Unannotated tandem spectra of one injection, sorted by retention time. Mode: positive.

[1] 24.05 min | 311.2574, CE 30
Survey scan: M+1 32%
57.0335	520
57.0700	380
68.0825	380
69.0699	849
81.0700	884
83.0854	999
88.8695	390
92.0088	734
97.1012	446
121.1013	649
121.1607	440
135.1168	437
311.2596	605

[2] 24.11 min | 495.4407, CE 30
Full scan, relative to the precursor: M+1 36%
52.9262	45
55.0542	54
57.0699	999
67.0541	153
69.0697	173
71.0853	524
81.0696	353
83.0854	213
85.1008	466
95.0850	611
97.1008	180
109.1011	393
111.1166	86
123.1162	139
161.0674	54
211.2044	166
292.7094	59
495.4361	530

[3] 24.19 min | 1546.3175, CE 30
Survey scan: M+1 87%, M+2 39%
147.9388	82
149.1294	72
171.3874	83
241.8173	82
256.6275	79
359.2791	80
454.1446	94
486.2322	107
507.1926	81
538.9900	89
543.4357	110
623.5262	93
771.6487	585
797.6599	999
823.6754	132
892.5262	87
1138.2155	93

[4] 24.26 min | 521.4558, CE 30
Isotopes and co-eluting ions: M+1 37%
55.0542	368
57.0701	908
67.0541	543
69.0697	653
71.0854	649
81.0696	753
83.0853	694
85.1008	593
92.0100	696
93.0701	211
95.0851	884
97.1011	464
109.1011	499
121.1007	401
123.1167	260
135.1162	599
196.7947	196
521.4515	999

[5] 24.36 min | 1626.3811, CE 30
199.6672	39
205.2504	34
249.7372	37
324.1045	40
415.2671	46
535.4700	91
547.4700	116
557.4537	93
569.4512	77
583.4686	120
759.3942	54
811.6769	837
837.6970	999
837.8350	40
997.3670	52
1076.4591	58
1525.3309	69
1552.3281	77

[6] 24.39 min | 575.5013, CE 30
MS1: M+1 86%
55.0546	358
67.0542	438
69.0698	999
81.0698	918
83.0854	688
92.0073	348
93.0700	338
95.0855	818
97.1011	409
99.0796	379
107.0852	353
109.1011	783
121.1019	404
135.1178	621
222.2234	380
285.0542	387
426.8742	357
575.4973	772

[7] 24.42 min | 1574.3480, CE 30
135.5498	74
195.5638	109
258.8774	92
266.6297	127
326.7043	105
345.6238	126
397.5421	117
535.4702	155
557.4515	228
558.4595	136
560.4853	118
608.4205	116
765.4586	136
785.6631	806
786.6670	579
811.6713	999
812.6756	877
1326.7804	150

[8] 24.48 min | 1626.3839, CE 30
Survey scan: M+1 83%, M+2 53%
214.5149	52
302.3325	63
526.7098	71
547.4667	65
557.4533	111
578.1199	84
583.4734	164
765.5692	95
811.6714	733
837.6948	999
1112.9843	92

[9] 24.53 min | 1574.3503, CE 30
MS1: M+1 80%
119.4305	36
120.7641	36
128.3945	37
151.6657	37
195.1790	48
214.9036	49
215.1403	46
229.6776	52
255.1341	56
363.8060	61
388.1526	62
557.4519	99
610.3322	75
785.6644	642
811.6772	999
837.6843	117
939.7413	81
1253.7661	90

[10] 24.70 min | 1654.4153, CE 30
322.8026	48
547.4709	76
549.4862	75
569.4570	113
570.4576	91
571.4723	85
572.4720	57
575.5044	119
576.5006	55
597.4833	185
598.4821	85
691.0314	53
825.6866	710
826.6972	633
851.7105	999
852.7066	964
1203.6182	56
1222.3097	66

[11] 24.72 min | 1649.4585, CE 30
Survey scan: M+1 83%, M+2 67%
121.1001	92
126.7794	64
135.1161	104
138.7602	70
190.2651	86
203.8724	88
237.2185	100
298.9432	105
380.8668	104
547.4703	631
549.4881	549
575.5015	999
656.7838	114
799.8025	138
1479.9080	178

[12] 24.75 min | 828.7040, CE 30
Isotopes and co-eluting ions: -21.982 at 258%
69.0695	231
81.0696	209
83.0851	245
87.8701	226
87.8747	215
92.0072	492
92.0132	310
97.1011	267
201.8084	183
613.2839	223
722.5828	232
828.7109	999

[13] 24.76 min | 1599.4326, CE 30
121.1002	122
182.8040	126
189.6617	110
214.4634	124
215.1240	109
248.7298	160
301.6324	139
501.8408	161
521.4594	221
523.4671	295
524.4664	188
547.4719	287
548.4755	315
549.4883	999
550.4896	900
551.4950	193
597.3433	173
667.4042	174

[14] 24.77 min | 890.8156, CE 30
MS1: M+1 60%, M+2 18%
88.1116	999

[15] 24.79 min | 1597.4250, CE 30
113.0957	28
131.3161	30
133.4047	38
135.1162	60
143.9417	41
144.7965	33
199.9766	45
219.2102	66
237.2196	73
363.2321	57
374.6218	67
521.4534	258
523.4719	198
547.4711	454
549.4855	999
695.7073	78
740.3113	65
1042.5176	63

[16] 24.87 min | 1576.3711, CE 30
113.7809	52
123.7415	55
150.2555	63
273.6595	89
299.2163	103
569.2371	116
773.6646	118
799.6763	999
800.6785	898
825.6982	262
826.7024	307

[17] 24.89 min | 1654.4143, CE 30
120.7702	76
166.4937	103
212.7859	123
257.9630	129
277.5704	122
335.5139	131
358.7379	135
672.8098	152
825.6866	804
826.7001	477
851.7100	999
852.7083	933
877.7197	250

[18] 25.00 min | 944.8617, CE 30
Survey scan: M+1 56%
85.1009	43
88.1116	28
102.1273	999

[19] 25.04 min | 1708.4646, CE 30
152.2950	66
160.8229	75
168.7951	76
169.0641	70
198.8587	74
213.6217	78
216.2759	86
237.5114	86
243.2561	76
384.0094	107
748.8661	116
865.7194	999
866.7206	763
1088.7292	171
1237.4197	126

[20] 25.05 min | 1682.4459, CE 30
170.2447	54
259.6375	53
356.6329	75
445.4951	66
482.4749	77
487.8116	67
562.4969	81
575.5051	82
583.4745	105
597.4848	121
611.5007	85
618.5094	90
719.0046	72
839.7010	828
840.7115	664
853.9429	86
865.7215	999
866.7227	972

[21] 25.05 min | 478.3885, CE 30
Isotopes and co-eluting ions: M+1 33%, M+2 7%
88.1119	999

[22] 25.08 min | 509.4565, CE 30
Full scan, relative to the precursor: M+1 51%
50.0187	203
57.0698	762
67.0542	239
71.0853	479
81.0699	421
85.1008	395
92.0088	287
93.0361	425
95.0854	618
109.1016	253
213.8081	283
355.2064	308
473.3302	316
484.3704	379
509.4634	999

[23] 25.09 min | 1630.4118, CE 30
274.8661	35
286.0705	33
349.2201	35
393.9609	41
423.2666	40
535.4703	48
549.4985	50
557.4537	66
571.4735	80
583.4684	80
585.4911	83
697.1597	50
813.6888	651
839.7070	999
1236.9282	51
1460.1301	64
1468.0997	50

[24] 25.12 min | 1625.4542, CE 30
175.2859	108
192.0190	109
206.6803	112
289.1276	122
294.3451	112
313.0561	111
354.3514	129
355.7161	145
535.4740	964
537.4896	429
547.4675	167
549.4860	998
551.2600	149
561.4877	246
563.4996	999
575.5038	301
610.7534	147
649.6331	152

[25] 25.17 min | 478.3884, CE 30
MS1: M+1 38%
88.1119	999

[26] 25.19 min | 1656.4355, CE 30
119.1582	72
131.1000	69
237.6396	123
255.4670	124
313.2743	148
321.9561	130
329.6980	125
354.7815	117
554.5179	131
600.6794	172
813.6893	185
839.7103	999
840.7120	676
865.7255	394
1102.5840	161
1547.2357	189

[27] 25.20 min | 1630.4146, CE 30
114.6533	38
183.3693	47
214.5995	55
237.5905	53
310.5759	52
419.7209	63
482.8636	88
563.4993	96
571.4678	101
585.4852	115
813.6890	607
814.6921	560
839.7022	950
840.7148	999
881.7034	72
1088.7618	114
1210.3048	78
1410.7374	83

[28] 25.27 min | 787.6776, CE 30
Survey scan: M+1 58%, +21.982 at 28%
57.0698	184
71.0854	185
81.0697	214
83.0853	175
85.1009	175
92.0084	184
95.0855	254
109.1010	173
119.1147	118
412.1502	210
509.4494	344
523.4707	173
531.4388	267
559.4619	200
696.7001	151
697.1409	182
787.6704	999

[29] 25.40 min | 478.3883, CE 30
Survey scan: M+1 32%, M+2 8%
88.1119	999

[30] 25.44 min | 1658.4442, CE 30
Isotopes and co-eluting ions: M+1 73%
115.7385	21
122.5751	21
122.9783	25
174.2278	30
396.9208	40
491.7433	43
494.1583	39
549.4814	56
571.4715	139
597.4909	109
599.4980	78
660.9399	49
827.7080	601
853.7206	999

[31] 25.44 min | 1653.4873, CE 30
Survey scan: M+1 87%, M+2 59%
121.1002	70
125.6472	33
135.1161	76
166.0173	36
170.3077	42
174.2700	54
180.8051	46
216.6171	44
219.3109	44
237.2215	64
244.9362	52
320.1781	48
405.8448	57
549.4863	999
551.5037	142
575.5045	417
577.5142	517

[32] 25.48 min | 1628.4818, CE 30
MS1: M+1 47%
121.1006	44
123.1161	59
135.1155	46
237.2212	35
239.2369	54
273.0995	28
378.2437	28
449.3540	31
468.7130	32
518.2241	32
523.4722	58
549.4852	999
550.4893	492
551.5016	317
551.5760	31
552.5063	190
577.5193	66
927.9131	40

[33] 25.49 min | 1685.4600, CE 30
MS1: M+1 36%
115.6783	56
155.6337	57
172.1333	63
252.0492	85
302.0956	74
354.3899	87
423.2909	99
853.7228	999
854.7298	794
861.1365	129
879.7449	135
880.7452	150
1144.4521	127

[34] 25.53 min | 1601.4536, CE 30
136.4261	55
139.7773	62
189.8795	76
209.2789	76
239.2354	94
473.2678	102
488.1196	104
508.9575	118
523.4722	617
524.4739	305
549.4843	999
550.4913	350
551.4993	635
552.5059	343
607.9518	99
684.9151	111
1143.3324	119
1502.5078	127

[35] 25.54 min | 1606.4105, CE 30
269.1602	46
277.6575	45
305.4628	44
318.8239	44
349.5117	53
482.5529	71
549.4880	76
551.5028	74
571.4730	142
573.4866	113
579.1603	59
623.7397	60
745.2448	55
774.6032	58
801.6926	621
827.7095	999
1311.7224	61
1362.8800	68

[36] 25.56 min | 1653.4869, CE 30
120.8949	103
126.8723	77
144.2399	90
157.3241	99
168.3334	114
330.3756	181
390.9085	138
467.3863	153
549.4869	999
551.5023	309
575.5000	401
577.5193	397
697.7972	163
870.1555	181
941.5602	182
1193.7832	165

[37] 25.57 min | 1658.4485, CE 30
135.9682	62
158.4233	67
162.1648	64
215.1461	92
254.1767	83
292.6822	84
294.6468	113
571.4665	183
597.4819	120
827.5528	133
827.7017	688
828.7103	579
853.7159	941
854.7253	999

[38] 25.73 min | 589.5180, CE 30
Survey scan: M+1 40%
55.0543	364
57.0699	257
67.0541	572
69.0698	712
71.0851	161
79.0538	179
81.0696	772
83.0853	653
93.0700	295
95.0854	999
97.1011	614
107.0852	253
109.1012	456
111.1167	234
121.1012	592
135.1167	495
161.0059	136
589.5137	844

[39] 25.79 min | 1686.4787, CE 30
128.0622	43
165.7578	60
240.9588	61
250.0788	62
271.2112	69
299.8717	62
563.5045	131
575.7797	79
585.4852	153
599.5015	99
609.8046	87
611.5016	79
696.6464	86
841.7274	676
842.7328	464
867.7396	999
868.7494	868
924.3462	96

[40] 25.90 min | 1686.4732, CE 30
161.2269	96
184.4717	110
205.7717	125
218.8353	107
363.6392	140
490.9940	167
561.5187	163
841.7333	696
842.7321	671
867.7386	975
868.7415	999
1510.9969	209

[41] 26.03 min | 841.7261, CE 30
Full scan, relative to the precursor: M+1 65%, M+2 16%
67.0544	111
71.0854	134
81.0697	150
83.0854	180
85.1011	143
92.0080	139
92.0127	147
95.0851	200
135.1169	141
225.1566	99
398.6951	100
465.1526	101
563.5043	199
571.4719	123
577.5200	125
585.4831	250
587.4969	159
841.7188	999

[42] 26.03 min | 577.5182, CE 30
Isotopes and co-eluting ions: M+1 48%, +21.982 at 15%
57.0700	777
67.0541	350
69.0697	384
71.0854	647
81.0697	653
83.0854	433
85.1008	376
92.0101	988
93.0359	243
93.0699	257
95.0857	904
97.1008	518
104.8620	197
109.1011	757
121.1005	333
123.1166	205
239.2357	202
577.5133	999

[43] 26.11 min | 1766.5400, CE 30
214.6877	148
231.2522	110
350.1316	121
398.1629	111
462.8768	130
603.5328	177
881.7520	781
882.7595	368
907.7714	999
908.7700	570
1087.5845	158
1339.8450	156

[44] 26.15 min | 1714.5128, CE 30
129.2347	56
146.8445	53
181.9793	54
465.8872	86
549.5070	91
577.5188	145
578.5271	85
599.5028	335
600.4929	95
612.6411	123
855.7363	697
856.7463	563
881.7563	999
882.7570	789
1094.9869	96
1177.1233	100

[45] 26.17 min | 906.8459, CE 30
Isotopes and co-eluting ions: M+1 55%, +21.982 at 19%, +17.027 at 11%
74.0962	999
88.1119	24

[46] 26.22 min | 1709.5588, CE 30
150.5962	80
172.8841	81
180.2027	96
208.2719	100
302.9681	118
388.1819	114
425.1735	128
551.5036	329
577.5175	999
578.5217	489
603.5341	285
605.5507	153
783.4253	157

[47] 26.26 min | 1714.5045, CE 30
119.1985	56
164.3535	65
181.2567	64
201.0059	76
304.8661	86
369.8201	79
390.2430	90
453.4918	94
484.2498	120
509.1801	109
781.2271	102
855.7333	591
881.7521	999
1095.5309	111
1230.7622	112
1399.6410	117
1692.0146	124

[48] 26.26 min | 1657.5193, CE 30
121.4633	35
123.1157	50
239.2338	84
290.7244	49
318.8456	47
400.0157	58
404.0745	68
549.4938	106
551.5024	999
552.5039	475
577.5181	566
578.5204	399
617.1372	60
653.9044	58
1264.7494	74
1374.0663	75

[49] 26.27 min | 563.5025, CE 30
55.0544	352
57.0700	999
58.9258	185
67.0540	394
69.0699	488
71.0854	624
81.0697	602
83.0854	292
85.1008	270
92.0105	380
95.0851	810
97.1008	316
106.8855	205
109.1012	429
121.1012	228
135.1162	245
312.2592	236
563.5059	642

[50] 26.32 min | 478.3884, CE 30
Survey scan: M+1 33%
88.1116	999

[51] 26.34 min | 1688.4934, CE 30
118.1948	74
145.6885	103
305.0567	126
482.9138	154
511.6892	178
599.4988	161
617.1089	166
855.7354	999
856.7276	739
881.7621	462
882.7595	437

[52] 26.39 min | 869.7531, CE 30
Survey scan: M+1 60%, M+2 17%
92.0109	211
95.0853	238
186.1223	184
204.9161	211
599.5022	250
613.5053	250
869.7464	999

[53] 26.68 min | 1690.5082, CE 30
117.8632	42
126.2010	46
146.8833	52
161.3355	57
198.0737	63
250.0680	62
266.0096	64
440.8851	74
587.5056	107
843.7347	486
844.7577	488
869.7535	999
870.7592	756
1031.5299	115

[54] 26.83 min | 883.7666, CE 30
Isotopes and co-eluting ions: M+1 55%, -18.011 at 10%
80.0884	352
173.8386	366
229.2769	349
333.9028	390
883.7663	999

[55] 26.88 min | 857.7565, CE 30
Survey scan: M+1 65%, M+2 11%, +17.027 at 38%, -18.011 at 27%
71.0857	547
92.0113	424
103.0012	443
325.7144	468
405.9923	458
690.3664	527
857.7489	999

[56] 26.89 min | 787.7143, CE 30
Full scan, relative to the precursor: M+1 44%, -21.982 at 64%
61.0475	177
92.0100	999
307.9714	240
483.7410	242
787.7073	612

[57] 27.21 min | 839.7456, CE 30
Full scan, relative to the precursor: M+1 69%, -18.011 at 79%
60.0809	927
92.0109	439
103.0249	299
281.3441	324
347.8553	401
372.2724	358
565.5151	425
566.5182	650
575.3857	349
773.0089	340
839.7365	999

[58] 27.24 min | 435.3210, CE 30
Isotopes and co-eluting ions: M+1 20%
77.2978	937
77.4061	770
80.2273	917
94.1424	945
136.7803	884
169.8693	909
264.0370	999

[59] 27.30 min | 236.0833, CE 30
92.0076	70
92.0129	80
116.1138	45
147.8355	45
191.7929	48
236.0835	999

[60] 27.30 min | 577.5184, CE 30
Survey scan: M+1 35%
57.0698	999
71.0852	595
81.0697	577
83.0850	555
85.1008	417
95.0853	626
117.1109	432
393.2641	532
488.3122	562
537.6269	521
577.5130	524

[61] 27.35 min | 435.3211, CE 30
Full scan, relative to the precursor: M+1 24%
76.0799	626
92.0102	999
103.0676	745
105.0669	659

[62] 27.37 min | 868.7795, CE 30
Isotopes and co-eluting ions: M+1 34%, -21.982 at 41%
69.0694	178
71.0852	226
75.9506	192
77.9759	162
83.0850	202
88.8889	198
92.0108	231
93.8618	183
570.5461	256
868.7864	999

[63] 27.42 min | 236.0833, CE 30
58.9200	46
162.9274	51
198.1440	59
236.0833	999

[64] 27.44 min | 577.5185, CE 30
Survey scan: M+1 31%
55.0476	263
57.0700	999
68.0091	284
69.0697	684
71.0854	636
75.0260	282
81.0697	571
83.0854	763
92.0100	825
93.0361	534
95.0854	960
97.1009	541
432.8229	325
462.0664	339
577.5120	754

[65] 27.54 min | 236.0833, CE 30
64.9020	57
97.8079	54
236.0834	999

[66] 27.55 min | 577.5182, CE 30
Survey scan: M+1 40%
55.0542	183
57.0698	999
67.0539	291
69.0695	484
71.0853	579
81.0697	516
83.0852	847
85.1009	581
85.9731	140
92.0105	654
93.0365	148
95.0851	895
97.1012	322
109.1007	579
117.1097	135
121.1006	216
123.1164	288
577.5110	745

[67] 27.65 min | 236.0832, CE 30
55.0285	47
60.3863	49
92.0084	92
136.8077	52
142.2682	56
236.0833	999

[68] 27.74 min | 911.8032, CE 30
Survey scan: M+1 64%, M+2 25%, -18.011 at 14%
151.1613	230
290.3444	254
324.7858	216
484.0250	306
911.7958	999

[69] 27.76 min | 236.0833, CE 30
67.9806	52
92.0104	115
109.0914	58
236.0836	999

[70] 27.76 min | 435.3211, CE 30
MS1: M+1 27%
92.0093	999
162.2061	282
236.1883	279
322.6832	257

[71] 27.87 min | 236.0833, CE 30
51.4251	35
51.4299	36
53.6388	29
58.4000	40
92.0097	103
120.8961	38
125.7789	42
129.5652	46
159.3429	41
236.0835	999

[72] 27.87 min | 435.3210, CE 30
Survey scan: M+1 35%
57.0698	748
92.0112	929
143.0163	806
149.0225	999
172.8904	954

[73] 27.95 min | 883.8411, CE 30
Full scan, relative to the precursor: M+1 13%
71.0854	579
78.9828	309
81.0703	339
83.0851	336
95.0851	639
109.1006	274
119.1067	342
202.9003	284
212.2664	324
326.1186	365
343.3896	326
581.5399	999
582.5424	551
610.5774	681
843.8487	401

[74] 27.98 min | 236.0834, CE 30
120.9139	45
186.9778	50
215.0144	53
221.7658	49
236.0832	999

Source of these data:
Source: Mus musculus
Acquired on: Thermo Q Exactive Orbitrap
Sample: treatment: even-chain fatty acid mix (FA 16:0, FA 16:1(9Z)); strain: 3T3-L1; material: differentiated adipocytes (cultured cells); genotype: wild type; dose: 100 uM; time: 96 h
Dataset: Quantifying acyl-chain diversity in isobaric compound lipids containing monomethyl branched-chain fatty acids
